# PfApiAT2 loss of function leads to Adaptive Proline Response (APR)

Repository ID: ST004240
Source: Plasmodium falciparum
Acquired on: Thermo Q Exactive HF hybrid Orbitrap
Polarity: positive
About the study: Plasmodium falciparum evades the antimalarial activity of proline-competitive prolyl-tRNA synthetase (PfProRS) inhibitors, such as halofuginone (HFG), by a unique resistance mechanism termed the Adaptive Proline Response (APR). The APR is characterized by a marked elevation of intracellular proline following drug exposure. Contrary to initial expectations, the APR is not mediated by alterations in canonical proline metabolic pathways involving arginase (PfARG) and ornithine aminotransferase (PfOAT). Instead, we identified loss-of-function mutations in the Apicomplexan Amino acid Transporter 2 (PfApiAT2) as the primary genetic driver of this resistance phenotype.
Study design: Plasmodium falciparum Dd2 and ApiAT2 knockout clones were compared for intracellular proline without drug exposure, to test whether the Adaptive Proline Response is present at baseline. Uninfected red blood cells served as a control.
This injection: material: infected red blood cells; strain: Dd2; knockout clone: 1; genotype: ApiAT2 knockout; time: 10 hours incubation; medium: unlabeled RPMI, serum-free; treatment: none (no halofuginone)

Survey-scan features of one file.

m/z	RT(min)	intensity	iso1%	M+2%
797.632	13.76	3.8e5	-	-
795.469	13.76	3.4e5	-	-
720.478	13.76	3.1e5	-	-
723.333	13.76	3.1e5	-	-
631.251	13.76	3.1e5	-	-
758.799	13.76	2.9e5	-	-
720.618	13.76	6.6e5	-	-
755.049	13.76	5.1e5	-	-
688.864	13.76	4.9e5	-	-
765.352	13.76	4.0e5	-	-
720.575	13.76	3.3e5	-	-
721.766	13.76	3.2e5	-	-
658.958	13.76	3.0e5	-	-
795.418	13.77	4.9e5	-	-
755.246	13.77	3.9e5	-	-
722.428	13.77	3.8e5	-	-
631.125	13.77	4.2e5	-	-
758.697	13.77	2.9e5	-	-
758.548	13.78	6.4e5	-	-
755.198	13.78	5.7e5	-	-
792.995	13.78	4.0e5	-	-
793.998	13.78	3.6e5	-	-
799.368	13.78	3.3e5	-	-
718.997	13.78	3.3e5	-	-
756.547	13.78	8.0e5	-	-
722.141	13.78	4.5e5	-	-
798.102	13.78	3.9e5	-	-
754.396	13.78	3.3e5	-	-
686.545	13.78	3.2e5	-	-
795.631	13.78	3.2e5	-	-
794.573	13.78	3.0e5	-	-
756.598	13.79	8.7e5	-	-
687.770	13.79	5.4e5	-	-
754.547	13.79	4.4e5	-	-
688.909	13.79	3.1e5	-	-
658.696	13.79	1.1e6	-	-
756.949	13.79	5.6e5	24	-
720.470	13.79	4.9e5	-	-
758.650	13.79	4.7e5	-	-
794.157	13.79	3.9e5	-	-
753.949	13.79	3.6e5	-	-
685.817	13.79	3.6e5	-	-
688.819	13.80	5.3e5	-	-
753.694	13.80	5.1e5	-	-
795.522	13.80	3.9e5	-	-
755.598	13.80	3.9e5	-	-
756.750	13.80	3.8e5	-	-
798.316	13.80	3.1e5	-	-
631.461	13.80	3.1e5	-	-
718.565	13.80	3.0e5	-	-
758.598	13.80	7.1e5	-	-
798.051	13.80	4.0e5	-	-
754.847	13.80	3.6e5	-	-
797.948	13.80	3.4e5	-	-
794.734	13.80	8.7e5	-	-
686.635	13.80	6.4e5	-	-
720.428	13.80	6.1e5	-	-
658.391	13.80	5.6e5	-	-
759.397	13.80	5.5e5	-	-
795.154	13.80	4.6e5	-	-
720.142	13.80	4.3e5	-	-
723.141	13.80	3.9e5	-	-
684.315	13.80	3.6e5	-	-
720.898	13.80	3.0e5	-	-
756.398	13.81	9.7e5	-	-
658.566	13.81	9.2e5	-	-
794.520	13.81	7.5e5	-	-
799.420	13.81	5.0e5	-	-
758.397	13.81	4.4e5	-	-
720.715	13.81	4.2e5	-	-
688.039	13.81	3.0e5	-	-
796.103	13.81	5.3e5	-	-
794.944	13.81	5.3e5	-	-
722.332	13.81	4.3e5	-	-
722.524	13.81	3.1e5	-	-
721.429	13.82	3.0e6	-	-
757.499	13.82	2.9e6	-	-
794.367	13.82	8.0e5	-	-
658.784	13.82	7.7e5	-	-
796.211	13.82	7.2e5	-	-
658.828	13.82	6.8e5	-	-
798.365	13.82	6.6e5	-	-
631.293	13.82	6.4e5	-	-
757.750	13.82	5.5e5	-	-
754.901	13.82	5.4e5	-	-
765.401	13.82	4.8e5	-	-
631.377	13.82	4.7e5	-	-
631.209	13.82	4.1e5	-	-
795.258	13.82	3.8e5	-	-
718.952	13.82	3.5e5	-	-
605.883	13.82	3.1e5	-	-
719.380	13.82	3.1e5	73	-
688.500	13.82	2.4e6	-	-
757.000	13.82	1.2e6	-	-
658.697	13.82	1.2e6	-	-
720.478	13.82	5.8e5	-	-
753.597	13.82	5.5e5	50	-
798.472	13.82	5.3e5	-	-
757.549	13.83	1.8e6	-	-
757.699	13.83	9.5e5	-	-
